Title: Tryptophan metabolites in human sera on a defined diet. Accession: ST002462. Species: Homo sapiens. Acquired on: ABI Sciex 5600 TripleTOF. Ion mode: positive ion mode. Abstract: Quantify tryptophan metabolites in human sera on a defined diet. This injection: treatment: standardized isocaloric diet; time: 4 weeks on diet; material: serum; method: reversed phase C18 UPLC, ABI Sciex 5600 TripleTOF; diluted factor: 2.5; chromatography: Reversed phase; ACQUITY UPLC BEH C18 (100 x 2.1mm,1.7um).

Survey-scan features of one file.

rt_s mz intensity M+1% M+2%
14 113.117 7.8e1 - -
16 114.100 1.3e2 - -
16 115.950 1.1e2 - -
16 160.111 5.8e1 - -
19 165.106 5.9e1 - -
19 196.933 5.8e1 - -
19 125.108 4.9e1 - -
19 83.946 4.0e1 - -
19 87.930 2.7e1 - -
21 197.147 1.3e2 - -
21 221.176 8.1e1 - -
21 207.970 6.9e1 - -
21 132.015 4.7e1 - -
23 176.108 4.1e1 - -
25 245.880 9.0e1 - -
28 126.979 1.7e2 - -
28 98.068 5.8e1 - -
28 153.105 4.5e1 - -
28 84.003 4.2e1 - -
30 195.138 6.0e2 - -
30 140.105 4.1e2 - -
30 205.107 3.4e2 - -
30 131.980 3.1e2 - -
30 101.973 2.9e2 - -
30 175.993 2.3e2 - -
30 217.128 2.3e2 - -
30 185.004 2.1e2 - -
30 135.956 2.0e2 - -
30 177.002 1.9e2 - -
30 84.050 1.9e2 - -
30 102.099 1.9e2 - -
30 90.954 1.8e2 - -
30 118.132 1.7e2 - -
30 167.122 1.6e2 - -
30 91.061 1.6e2 - -
30 158.095 1.5e2 - -
30 112.084 1.5e2 - -
30 99.051 1.4e2 - -
30 133.041 1.4e2 - -
30 270.307 1.3e2 - -
30 172.150 1.3e2 - -
30 257.271 1.3e2 - -
30 224.092 1.2e2 - -
30 102.063 1.0e2 - -
30 193.938 8.6e1 - -
30 191.953 8.5e1 - -
30 87.950 7.7e1 - -
30 140.000 7.3e1 - -
30 116.984 6.9e1 - -
30 117.969 4.6e1 - -
32 371.144 5.9e2 37 -
32 141.972 5.4e2 - -
32 391.328 3.6e2 - -
32 208.965 3.6e2 - -
32 313.180 2.5e2 - -
32 115.973 2.1e2 - -
32 167.933 1.5e2 - -
32 127.159 1.4e2 - -
32 279.189 1.4e2 - -
32 175.995 1.1e2 - -
32 158.017 7.7e1 - -
32 129.984 6.7e1 - -
32 223.931 6.4e1 - -
32 179.003 5.6e1 - -
32 255.260 5.1e1 - -
32 107.094 5.0e1 - -
32 123.126 4.2e1 - -
32 116.936 3.3e1 - -
35 465.500 5.0e2 - -
35 190.952 2.5e2 - -
35 384.348 2.2e2 - -
35 297.289 2.1e2 - -
35 123.066 2.0e2 - -
35 381.324 1.9e2 - -
35 241.278 1.8e2 - -
35 271.292 1.7e2 - -
35 367.340 1.7e2 - -
35 341.133 1.5e2 - -
35 141.177 1.4e2 - -
35 215.146 1.3e2 - -
35 262.886 1.2e2 - -
35 369.394 1.2e2 - -
35 303.917 1.1e2 - -
35 273.198 1.1e2 - -
35 225.982 1.1e2 - -
35 99.124 1.1e2 - -
35 113.142 9.9e1 - -
35 202.129 9.0e1 - -
35 135.129 8.6e1 - -
35 169.212 8.3e1 - -
35 241.909 7.9e1 - -
35 130.084 7.7e1 - -
35 221.138 7.6e1 - -
35 137.077 7.4e1 - -
35 183.129 6.9e1 - -
35 253.204 6.7e1 - -
35 109.110 6.6e1 - -
35 177.072 5.9e1 - -
35 132.114 5.8e1 - -
35 188.073 5.8e1 - -
